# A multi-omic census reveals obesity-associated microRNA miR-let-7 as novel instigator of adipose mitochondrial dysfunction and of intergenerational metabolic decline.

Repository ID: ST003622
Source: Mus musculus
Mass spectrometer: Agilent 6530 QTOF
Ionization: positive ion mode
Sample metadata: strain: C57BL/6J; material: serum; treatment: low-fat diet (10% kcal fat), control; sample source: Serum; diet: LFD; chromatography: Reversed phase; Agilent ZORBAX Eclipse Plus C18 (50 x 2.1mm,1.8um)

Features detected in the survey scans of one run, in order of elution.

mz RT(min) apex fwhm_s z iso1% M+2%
342.372 7.43 1.5e3 19 - - -
379.259 7.43 8.8e2 2 - - -
270.241 7.43 8.8e2 3 - - -
293.175 7.44 3.8e3 35 - - -
226.952 7.44 2.5e3 31 - - -
270.244 7.44 9.0e2 3 - - -
341.282 7.44 9.0e2 8 - - -
544.340 7.44 8.9e2 8 - - -
357.276 7.44 6.9e2 7 - - -
239.152 7.44 6.9e2 6 - - -
899.607 7.44 7.7e2 3 - - -
447.349 7.45 1.6e3 4 - - -
485.191 7.45 1.1e3 5 - - -
261.133 7.46 1.1e3 4 - - -
64.082 7.46 1.0e3 28 - - -
407.205 7.46 8.3e2 1 - - -
861.608 7.46 8.2e2 7 - - -
854.584 7.47 4.0e3 4 1 58 21
443.302 7.47 2.0e3 15 - - -
294.179 7.47 9.2e2 5 - - -
509.281 7.47 7.8e2 9 - - -
426.311 7.47 7.7e2 3 - - -
831.484 7.48 1.5e3 3 1 52 -
406.202 7.48 1.5e3 9 - - -
399.275 7.48 1.4e3 2 - - -
501.162 7.48 9.5e2 3 1 34 -
458.278 7.48 1.2e3 4 - - -
923.010 7.48 1.1e3 19 - - -
100.183 7.48 7.5e2 3 - - -
430.912 7.48 7.3e2 10 - - -
147.078 7.48 6.8e2 5 - - -
815.516 7.49 3.1e3 3 - - -
261.131 7.49 1.0e3 6 - - -
787.465 7.50 1.9e3 3 1 60 -
341.285 7.50 1.4e3 9 - - -
294.176 7.50 9.4e2 3 - - -
130.159 7.51 3.8e3 69 - - -
771.488 7.51 3.4e3 4 1 55 -
257.303 7.51 1.1e3 15 - - -
274.273 7.51 8.1e2 3 - - -
522.351 7.51 1.1e3 8 - - -
516.353 7.52 8.6e2 2 - - -
727.462 7.52 3.3e3 4 1 43 15
743.435 7.52 1.8e3 3 1 45 -
371.280 7.52 8.7e2 3 - - -
145.115 7.53 8.5e2 4 - - -
683.434 7.53 2.9e3 3 1 45 31
362.928 7.53 7.9e2 10 - - -
417.301 7.54 1.4e3 5 - - -
699.407 7.54 1.1e3 4 - - -
195.124 7.54 8.0e2 17 - - -
455.309 7.54 1.1e3 13 - - -
472.325 7.54 1.1e3 3 - - -
147.982 7.54 8.1e2 8 - - -
509.284 7.54 7.6e2 2 - - -
477.283 7.54 7.4e2 2 - - -
639.407 7.55 2.4e3 4 1 40 -
458.275 7.55 1.3e3 4 - - -
122.095 7.55 1.1e3 3 - - -
501.166 7.55 1.0e3 6 - - -
167.032 7.55 7.4e2 10 - - -
441.189 7.55 3.1e3 2 1 28 -
426.296 7.55 1.0e3 2 - - -
916.415 7.55 9.6e2 4 - - -
150.026 7.55 8.2e2 12 - - -
595.378 7.56 1.9e3 4 1 44 -
655.380 7.56 9.6e2 4 1 42 -
900.446 7.57 2.0e3 5 - - -
595.384 7.57 1.6e3 5 1 52 -
273.169 7.57 8.0e2 4 - - -
895.487 7.57 1.3e3 5 - - -
276.168 7.58 1.2e3 13 - - -
114.068 7.58 8.8e2 3 - - -
546.400 7.58 4.2e3 4 1 38 -
551.357 7.58 1.9e3 3 1 33 -
430.914 7.59 7.9e2 9 - - -
502.375 7.59 3.8e3 4 - - -
271.154 7.59 8.2e2 5 - - -
479.276 7.59 7.4e2 5 - - -
414.321 7.60 3.4e3 4 1 37 -
327.381 7.60 3.2e3 45 - - -
375.251 7.60 3.1e3 4 1 30 -
507.330 7.60 2.1e3 2 1 37 -
503.372 7.60 1.3e3 3 - - -
458.340 7.60 3.5e3 4 - - -
463.301 7.60 3.1e3 3 1 35 -
415.312 7.60 1.2e3 4 - - -
100.184 7.60 7.3e2 8 - - -
370.294 7.61 2.4e3 3 - - -
227.125 7.61 1.8e3 17 - - -
147.983 7.61 9.8e2 23 - - -
274.273 7.61 7.4e2 4 - - -
293.172 7.62 3.0e3 1 - - -
145.076 7.62 1.5e3 4 - - -
121.138 7.62 1.4e3 4 - - -
480.237 7.62 1.1e3 15 - - -
147.077 7.62 7.0e2 5 - - -
635.449 7.62 1.0e3 5 - - -
294.177 7.63 1.1e3 12 - - -
501.168 7.63 7.1e2 3 - - -
323.123 7.64 1.1e3 4 - - -
135.002 7.64 7.4e2 16 - - -
293.177 7.64 3.4e3 2 - - -
844.513 7.64 1.2e3 4 1 56 53
663.453 7.64 1.1e3 29 - - -
635.459 7.64 6.9e2 2 - - -
443.306 7.65 1.7e3 3 - - -
360.337 7.65 7.2e2 6 - - -
122.092 7.65 1.3e3 15 - - -
923.011 7.65 9.5e2 5 - - -
379.262 7.65 8.2e2 10 - - -
468.397 7.65 8.1e2 3 - - -
178.122 7.65 7.9e2 11 - - -
859.604 7.67 3.8e3 39 1 63 -
352.338 7.67 8.4e2 6 - - -
304.296 7.67 8.2e2 6 - - -
383.197 7.67 7.9e2 5 - - -
800.487 7.67 1.4e3 3 1 39 47
385.293 7.67 1.0e3 6 - - -
339.271 7.67 9.6e2 12 - - -
997.691 7.67 7.4e2 9 1 68 -
342.372 7.68 1.5e3 6 - - -
64.081 7.68 1.0e3 16 - - -
273.168 7.68 7.0e2 3 - - -
158.963 7.68 1.2e3 23 - - -
917.408 7.68 8.9e2 2 - - -
271.149 7.68 7.6e2 6 - - -
422.325 7.69 1.7e3 19 - - -
114.067 7.69 1.1e3 8 - - -
756.456 7.69 1.1e3 4 1 66 70
341.268 7.69 8.3e2 2 - - -
679.469 7.69 7.4e2 5 - - -
167.032 7.69 6.9e2 6 - - -
895.490 7.69 1.9e3 4 - - -
723.500 7.69 7.9e2 6 - - -
447.343 7.70 1.7e3 15 - - -
916.415 7.70 1.4e3 3 - - -
399.218 7.70 1.2e3 7 - - -
406.203 7.70 1.6e3 19 - - -
182.192 7.71 9.2e2 3 - - -
405.294 7.71 7.7e2 4 - - -
443.304 7.71 1.9e3 4 - - -
458.277 7.71 1.5e3 12 - - -
121.137 7.72 1.2e3 4 - - -
274.274 7.72 7.3e2 6 - - -
448.347 7.73 7.1e2 17 - - -
167.036 7.73 7.0e2 4 - - -
100.182 7.73 7.5e2 6 - - -
226.948 7.74 2.2e3 2 - - -
522.592 7.74 7.5e2 10 - - -
915.415 7.74 3.5e3 6 1 63 33
923.014 7.74 8.6e2 7 - - -
362.926 7.74 7.7e2 10 - - -
145.109 7.74 7.6e2 3 - - -
383.204 7.74 7.4e2 8 - - -
90.977 7.75 2.7e3 64 - - -
227.124 7.75 1.8e3 14 - - -
455.298 7.75 9.3e2 2 - - -
426.312 7.75 7.4e2 5 - - -
293.173 7.76 3.8e3 14 - - -
257.300 7.76 9.3e2 13 - - -
226.951 7.76 2.9e3 13 - - -
422.328 7.76 1.5e3 4 - - -
441.533 7.76 8.1e2 3 - - -
679.479 7.76 7.6e2 2 - - -
271.152 7.76 7.0e2 4 - - -
100.157 7.77 1.2e3 2 - - -
273.161 7.78 7.3e2 4 - - -
943.987 7.78 1.7e3 30 - - -
406.205 7.78 1.4e3 3 - - -
861.605 7.78 9.0e2 15 - - -
158.153 7.78 7.6e2 19 - - -
121.169 7.78 7.6e2 14 - - -
273.166 7.79 9.0e2 9 - - -
352.341 7.79 7.3e2 4 - - -
480.232 7.79 1.1e3 14 - - -
485.192 7.80 1.3e3 19 - - -
923.001 7.80 1.0e3 9 - - -
600.459 7.80 8.2e2 7 - - -
810.550 7.80 7.8e2 13 - - -
251.047 7.81 3.5e3 2 - - -
997.695 7.81 7.7e2 12 - - -
922.010 7.81 3.6e3 3 - - -
332.208 7.81 8.0e2 8 - - -
342.372 7.82 1.4e3 7 - - -
664.455 7.82 7.5e2 17 - - -
304.302 7.82 7.0e2 7 - - -
122.094 7.82 1.3e3 15 - - -
498.895 7.82 7.0e2 7 - - -
422.324 7.83 1.6e3 5 - - -
121.140 7.83 1.2e3 7 - - -
167.032 7.83 9.0e2 4 - - -
430.913 7.83 8.1e2 12 - - -
284.327 7.83 7.3e2 2 - - -
294.182 7.84 1.0e3 4 - - -
406.200 7.84 1.7e3 5 1 38 -
100.155 7.84 1.4e3 5 - - -
663.445 7.84 1.2e3 11 - - -
425.360 7.84 1.1e3 2 - - -
455.303 7.84 9.4e2 13 - - -
468.391 7.85 2.0e3 3 1 45 -
261.129 7.85 1.1e3 11 - - -
471.267 7.85 8.9e2 9 - - -
195.126 7.85 8.4e2 3 - - -
227.127 7.85 1.2e3 4 - - -
473.337 7.85 1.2e3 5 - - -
471.275 7.85 8.5e2 5 - - -
915.414 7.85 7.0e2 5 - - -
380.334 7.86 2.8e3 6 - - -
341.264 7.86 1.5e3 6 - - -
556.433 7.86 1.4e3 5 - - -
336.310 7.86 1.2e3 5 - - -
363.311 7.86 1.2e3 6 - - -
150.023 7.86 8.7e2 2 - - -
399.215 7.86 8.7e2 3 - - -
860.601 7.86 2.5e3 13 - - -
512.410 7.86 1.6e3 4 - - -
342.368 7.86 1.4e3 6 - - -
417.295 7.86 1.3e3 8 - - -
517.367 7.86 8.1e2 5 - - -
401.257 7.86 7.4e2 4 - - -
298.346 7.86 7.2e2 5 - - -
293.171 7.87 3.8e3 4 - - -
457.268 7.87 4.0e3 12 - - -
443.300 7.87 1.6e3 3 - - -
732.544 7.87 1.1e3 3 1 51 -
685.427 7.87 7.6e2 11 - - -
228.268 7.88 3.8e3 68 - - -
385.293 7.88 2.7e3 3 - - -
145.983 7.89 2.0e3 9 - - -
436.188 7.89 1.2e3 3 - - -
424.363 7.89 2.6e3 6 1 46 -
195.122 7.89 8.1e2 2 - - -
688.515 7.90 1.6e3 3 - - -
145.078 7.90 1.3e3 4 - - -
182.189 7.90 1.1e3 32 - - -
923.002 7.90 9.7e2 3 - - -
167.035 7.90 7.7e2 4 - - -
381.337 7.90 7.2e2 2 - - -
383.202 7.90 7.9e2 3 - - -
405.294 7.90 7.2e2 3 - - -
689.509 7.90 7.1e2 4 - - -
859.599 7.91 4.1e3 19 - - -
64.081 7.91 8.9e2 7 - - -
216.919 7.91 6.9e2 7 - - -
644.493 7.92 2.3e3 3 1 49 -
406.207 7.92 1.8e3 4 - - -
360.343 7.92 7.7e2 6 - - -
459.281 7.92 6.9e2 3 - - -
340.359 7.92 1.6e3 3 - - -
342.371 7.92 1.4e3 5 - - -
294.178 7.92 9.0e2 3 - - -
649.451 7.92 6.8e2 2 - - -
273.222 7.93 2.4e3 2 - - -
566.883 7.93 7.0e2 4 - - -
600.466 7.94 2.9e3 3 1 38 -
226.953 7.94 2.7e3 6 - - -
158.965 7.94 1.3e3 3 - - -
65.020 7.94 7.9e2 5 - - -
430.919 7.94 7.0e2 2 - - -
443.307 7.94 1.8e3 12 - - -
261.135 7.94 9.3e2 6 - - -
605.427 7.94 9.3e2 4 - - -
341.356 7.95 7.1e2 3 - - -
878.474 7.95 7.0e2 6 - - -
257.304 7.95 9.7e2 4 - - -
561.394 7.96 9.6e2 2 - - -
836.454 7.96 7.7e2 5 - - -
556.441 7.96 4.1e3 3 1 31 -
427.245 7.97 1.8e3 5 - - -
443.219 7.97 1.1e3 3 - - -
766.521 7.97 9.3e2 3 - - -
790.430 7.97 6.9e2 7 - - -
517.371 7.97 1.1e3 3 - - -
121.169 7.97 8.2e2 12 - - -
834.453 7.97 7.2e2 8 - - -
473.342 7.98 1.6e3 2 - - -
184.986 7.98 1.5e3 11 - - -
100.183 7.98 8.8e2 6 - - -
422.324 7.99 2.5e3 8 - - -
276.169 7.99 1.6e3 6 - - -
405.283 7.99 1.3e3 5 - - -
445.293 7.99 1.1e3 3 - - -
923.010 7.99 1.1e3 6 - - -
501.165 7.99 9.8e2 16 - - -
659.483 7.99 9.6e2 7 - - -
297.238 7.99 7.9e2 3 - - -
357.241 8.00 3.8e3 3 - - -
401.265 8.00 2.1e3 3 - - -
417.300 8.00 1.5e3 12 - - -
352.340 8.00 8.0e2 5 - - -
429.319 8.00 3.0e3 2 1 35 -
678.481 8.00 1.3e3 7 - - -
407.333 8.00 9.7e2 2 - - -
634.450 8.00 7.1e2 7 - - -
447.345 8.01 2.8e3 7 - - -
471.278 8.01 8.3e2 4 - - -
151.095 8.01 6.9e2 2 - - -
922.006 8.01 4.2e3 17 - - -
57.070 8.01 2.0e3 6 - - -
121.139 8.01 1.6e3 8 - - -
607.265 8.01 1.0e3 2 - - -
894.486 8.01 7.9e2 7 1 56 -
810.559 8.01 7.2e2 10 1 60 -
85.101 8.02 4.3e3 8 1 8 -
663.453 8.02 2.0e3 9 1 52 -
158.153 8.02 1.9e3 3 - - -
480.233 8.02 1.9e3 7 - - -
130.158 8.02 1.8e3 2 - - -
405.293 8.02 1.4e3 6 - - -
485.188 8.02 1.3e3 4 - - -
722.507 8.02 1.2e3 11 - - -
195.122 8.02 1.2e3 6 - - -
394.348 8.02 1.1e3 6 - - -
239.151 8.02 8.5e2 3 - - -
438.378 8.02 8.2e2 3 - - -
332.202 8.02 8.2e2 3 - - -
263.073 8.02 7.2e2 2 - - -
114.068 8.02 1.6e3 5 - - -
391.282 8.02 1.4e3 6 - - -
167.033 8.02 1.2e3 8 - - -
438.372 8.02 9.6e2 8 - - -
448.350 8.02 9.5e2 8 - - -
352.332 8.02 9.4e2 5 - - -
637.466 8.02 8.0e2 3 2 80 -
333.296 8.02 7.1e2 4 - - -
600.467 8.03 7.3e2 2 - - -
150.026 8.03 1.2e3 8 - - -
923.017 8.03 9.6e2 6 - - -
615.459 8.03 7.5e2 5 2 76 -
136.055 8.04 7.1e2 2 - - -
678.474 8.06 8.3e2 3 - - -
216.925 8.07 7.0e2 2 - - -
293.171 8.08 3.2e3 5 1 27 -
447.339 8.08 1.8e3 6 - - -
261.129 8.08 1.2e3 7 - - -
273.164 8.08 8.0e2 10 - - -
383.198 8.08 6.9e2 2 - - -
860.609 8.09 3.5e3 10 - - -
634.876 8.10 1.1e3 3 - - -
685.435 8.10 1.0e3 15 1 69 -
921.999 8.11 3.1e3 9 - - -
861.597 8.12 1.1e3 2 - - -
391.277 8.12 8.2e2 8 1 39 -
424.360 8.12 7.1e2 4 - - -
352.336 8.13 8.0e2 9 - - -
216.920 8.13 1.1e3 6 - - -
417.297 8.13 7.5e2 2 - - -
770.841 8.15 1.5e3 5 - - -
485.186 8.16 1.8e3 10 - - -
771.469 8.16 7.9e2 3 - - -
488.869 8.16 6.9e2 6 - - -
331.204 8.16 6.9e2 8 - - -
430.909 8.16 3.4e3 5 - - -
983.700 8.16 6.9e2 7 1 80 -
727.462 8.16 6.8e2 3 - - -
355.281 8.17 1.6e3 8 - - -
64.103 8.17 1.2e3 7 - - -
906.816 8.17 1.1e3 5 - - -
974.801 8.17 1.1e3 5 - - -
969.728 8.17 7.1e2 4 - - -
362.923 8.17 3.3e3 5 - - -
498.894 8.17 2.5e3 6 - - -
899.430 8.17 2.4e3 7 1 61 41
566.882 8.17 2.2e3 5 - - -
634.868 8.17 2.0e3 6 - - -
702.856 8.17 1.8e3 5 - - -
997.685 8.17 1.4e3 8 1 50 -
838.831 8.17 1.3e3 5 - - -
399.303 8.17 1.3e3 10 - - -
1042.786 8.17 9.3e2 5 - - -
294.935 8.18 2.6e3 5 - - -
941.693 8.18 1.0e3 5 - - -
270.976 8.18 7.6e2 3 - - -
355.276 8.18 1.9e3 8 - - -
135.002 8.18 1.0e3 2 - - -
509.280 8.19 1.2e3 7 - - -
651.851 8.19 9.9e2 2 - - -
469.323 8.19 7.1e2 3 - - -
443.306 8.19 2.9e3 10 1 22 -
447.898 8.19 1.3e3 2 - - -
311.926 8.19 1.3e3 5 - - -
379.911 8.19 1.2e3 2 - - -
515.884 8.19 1.2e3 2 - - -
447.331 8.19 8.9e2 3 - - -
393.290 8.19 7.3e2 7 - - -
396.905 8.20 1.1e3 2 - - -
549.864 8.20 8.6e2 2 - - -
620.414 8.20 8.1e2 2 - - -
455.303 8.21 1.9e3 7 - - -
328.915 8.21 1.4e3 2 - - -
260.930 8.21 2.5e3 2 - - -
277.920 8.21 2.3e3 2 - - -
181.948 8.21 2.3e3 2 - - -
175.952 8.21 2.2e3 3 - - -
331.093 8.21 1.3e3 3 - - -
685.426 8.21 1.3e3 4 1 65 -
385.172 8.21 9.7e2 4 - - -
498.867 8.21 9.3e2 2 - - -
413.892 8.22 1.5e3 1 - - -
